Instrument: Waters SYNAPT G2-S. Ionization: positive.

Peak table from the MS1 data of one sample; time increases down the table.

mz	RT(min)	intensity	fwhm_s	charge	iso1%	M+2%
173.9290	14.20	2.3e2	7	-	-	-
357.8096	14.20	2.2e2	20	-	-	-
144.8658	14.20	1.8e2	9	-	-	-
172.8703	14.20	1.6e2	9	-	-	-
254.8363	14.20	1.5e2	6	-	-	-
171.1481	14.22	2.9e2	6	-	-	-
223.8709	14.22	2.0e2	13	-	-	-
390.7773	14.22	1.7e2	9	-	-	-
168.8903	14.22	1.1e2	8	-	-	-
262.8665	14.24	5.9e2	12	-	-	-
151.9216	14.24	5.8e2	21	-	-	-
186.9545	14.24	3.9e2	23	-	-	-
116.9759	14.24	3.4e2	22	-	-	-
252.8259	14.24	3.1e2	24	-	-	-
252.8379	14.24	2.5e2	20	-	-	-
293.8421	14.24	1.1e2	10	-	-	-
218.9262	14.25	1.0e3	53	-	-	-
104.0081	14.25	4.9e2	10	-	-	-
188.9358	14.25	3.2e2	32	-	-	-
263.8577	14.25	2.7e2	14	-	-	-
315.8026	14.25	2.1e2	12	-	-	-
396.7891	14.25	2.1e2	11	-	-	-
133.9098	14.25	1.7e2	30	-	-	-
131.9639	14.25	1.7e2	19	-	-	-
233.9015	14.25	1.6e2	25	-	-	-
301.0739	14.27	3.2e2	12	-	-	-
412.7570	14.27	2.9e2	14	-	-	-
601.5147	14.27	1.7e2	15	-	-	-
199.8586	14.29	4.0e2	18	-	-	-
156.8896	14.29	3.6e2	18	-	-	-
97.9594	14.29	3.3e2	25	-	-	-
132.9293	14.29	2.8e2	7	-	-	-
186.9559	14.29	2.4e2	19	-	-	-
881.7475	14.29	1.6e2	24	-	-	-
230.8650	14.29	1.5e2	19	-	-	-
239.8880	14.31	3.8e2	9	-	-	-
402.8033	14.31	3.2e2	22	-	-	-
212.8897	14.31	3.2e2	23	-	-	-
318.7919	14.31	3.2e2	13	-	-	-
197.9148	14.31	2.8e2	8	-	-	-
215.8843	14.31	2.6e2	15	-	-	-
331.8827	14.31	2.2e2	20	-	-	-
330.7932	14.31	1.0e2	11	-	-	-
196.9139	14.33	3.1e2	12	-	-	-
138.9653	14.33	2.9e2	18	-	-	-
294.8364	14.33	2.8e2	20	-	-	-
361.7782	14.33	2.0e2	13	-	-	-
156.8662	14.33	1.0e2	11	-	-	-
367.8235	14.33	1.0e2	9	-	-	-
236.9365	14.37	8.8e2	39	-	-	-
149.9054	14.37	4.6e2	30	-	-	-
192.9295	14.37	3.3e2	15	-	-	-
181.9852	14.37	2.1e2	21	-	-	-
245.8935	14.37	1.7e2	12	-	-	-
226.3943	14.37	1.4e2	12	-	-	-
243.8762	14.37	1.4e2	11	-	-	-
185.9006	14.37	1.2e2	9	-	-	-
290.8556	14.39	8.4e2	24	-	-	-
197.9072	14.39	2.4e2	7	-	-	-
335.8628	14.39	2.0e2	19	-	-	-
276.8849	14.39	1.8e2	11	-	-	-
903.7214	14.39	1.5e2	10	-	-	-
168.9170	14.39	1.1e2	15	-	-	-
434.7107	14.39	1.0e2	13	-	-	-
218.8701	14.39	8.1e1	7	-	-	-
113.9534	14.41	2.6e2	13	-	-	-
203.8942	14.41	2.5e2	8	-	-	-
194.1161	14.41	2.0e2	20	-	-	-
357.8380	14.41	1.5e2	10	-	-	-
170.8654	14.41	1.1e2	7	-	-	-
135.9927	14.43	1.8e2	11	-	-	-
177.8998	14.45	2.7e2	16	-	-	-
348.8872	14.45	2.1e2	8	-	-	-
239.8839	14.45	1.4e2	20	-	-	-
113.9386	14.47	1.3e2	6	-	-	-
197.8997	14.47	1.2e2	6	-	-	-
335.8535	14.47	1.2e2	20	-	-	-
191.9313	14.49	3.8e2	34	-	-	-
177.1257	14.49	2.0e2	17	-	-	-
279.8616	14.51	3.7e2	12	-	-	-
166.9570	14.51	3.4e2	8	-	-	-
193.9159	14.51	3.3e2	11	-	-	-
192.9258	14.51	2.4e2	12	-	-	-
412.7615	14.51	2.3e2	10	-	-	-
346.8144	14.51	1.6e2	6	-	-	-
244.8642	14.53	2.1e2	18	-	-	-
295.8313	14.53	2.1e2	7	-	-	-
411.7467	14.55	1.6e2	8	-	-	-
414.7528	14.55	1.4e2	11	-	-	-
169.9113	14.55	1.0e2	10	-	-	-
362.7757	14.55	9.2e1	10	-	-	-
309.8367	14.57	1.7e2	4	-	-	-
179.9882	14.57	1.5e2	8	-	-	-
93.9740	14.57	1.4e2	12	-	-	-
173.8650	14.58	1.8e2	10	-	-	-
189.8657	14.58	1.7e2	6	-	-	-
263.8648	14.60	3.3e2	7	-	-	-
309.9341	14.60	1.9e2	7	-	-	-
370.8325	14.60	1.3e2	8	-	-	-
357.8117	14.60	1.1e2	8	-	-	-
199.1788	14.60	1.0e2	4	-	-	-
322.8305	14.62	1.1e2	7	-	-	-
114.9669	14.65	4.1e2	7	-	-	-
392.8096	14.65	2.5e2	13	-	-	-
182.9622	14.65	2.4e2	13	-	-	-
157.8957	14.65	1.6e2	11	-	-	-
115.9387	14.65	1.5e2	13	-	-	-
245.8546	14.65	1.4e2	8	-	-	-
262.8669	14.67	2.8e2	12	-	-	-
294.8443	14.67	1.7e2	8	-	-	-
380.7863	14.67	1.5e2	8	-	-	-
308.8554	14.67	8.0e1	9	-	-	-
196.9108	14.68	3.5e2	10	-	-	-
193.9270	14.68	2.4e2	14	-	-	-
293.8489	14.68	2.2e2	20	-	-	-
197.8988	14.68	2.1e2	9	-	-	-
250.8982	14.68	2.0e2	12	-	-	-
165.9809	14.68	1.4e2	17	-	-	-
260.8869	14.68	1.1e2	17	-	-	-
259.8874	14.70	2.7e2	9	-	-	-
214.9163	14.70	1.2e2	16	-	-	-
139.9624	14.70	1.2e2	7	-	-	-
130.0077	14.72	1.8e2	12	-	-	-
245.8915	14.72	1.7e2	10	-	-	-
412.7603	14.72	1.7e2	10	-	-	-
174.8736	14.72	1.4e2	11	-	-	-
113.9395	14.72	1.3e2	11	-	-	-
269.9097	14.72	1.0e2	5	-	-	-
170.0952	14.72	8.6e1	9	-	-	-
178.9078	14.72	7.0e1	8	-	-	-
169.9054	14.73	3.9e2	10	-	-	-
211.8935	14.73	1.6e2	9	-	-	-
117.9588	14.73	9.5e1	20	-	-	-
207.9823	14.75	2.5e2	5	-	-	-
215.8623	14.75	1.9e2	8	-	-	-
237.9405	14.75	1.4e2	7	-	-	-
97.0277	14.75	1.3e2	18	-	-	-
229.8924	14.75	1.3e2	17	-	-	-
255.8767	14.75	9.9e1	12	-	-	-
187.1252	14.76	2.2e2	14	-	-	-
177.1254	14.76	2.2e2	10	-	-	-
135.9904	14.76	1.3e2	10	-	-	-
329.8079	14.76	9.8e1	15	-	-	-
281.8468	14.81	1.9e2	14	-	-	-
199.8593	14.81	1.8e2	7	-	-	-
245.8664	14.81	1.6e2	14	-	-	-
323.8308	14.81	1.5e2	7	-	-	-
247.8817	14.81	1.1e2	9	-	-	-
317.0440	14.81	1.0e2	7	-	-	-
335.8637	14.81	9.6e1	8	-	-	-
213.9206	14.83	1.3e2	9	-	-	-
243.8842	14.84	1.8e2	4	-	-	-
463.7144	14.84	1.1e2	19	-	-	-
103.9552	14.84	1.1e2	6	-	-	-
179.0621	14.84	9.9e1	7	-	-	-
244.8689	14.84	8.6e1	5	-	-	-
193.9292	14.86	2.7e2	22	-	-	-
367.8232	14.86	1.1e2	11	-	-	-
418.7363	14.86	8.2e1	7	-	-	-
192.9305	14.87	2.7e2	18	-	-	-
197.8937	14.87	1.3e2	6	-	-	-
192.9331	14.88	2.6e2	7	-	-	-
121.9703	14.88	1.3e2	11	-	-	-
240.8856	14.90	2.4e2	14	-	-	-
156.9641	14.90	1.6e2	17	-	-	-
258.8592	14.90	1.0e2	8	-	-	-
131.9657	14.92	1.3e2	6	-	-	-
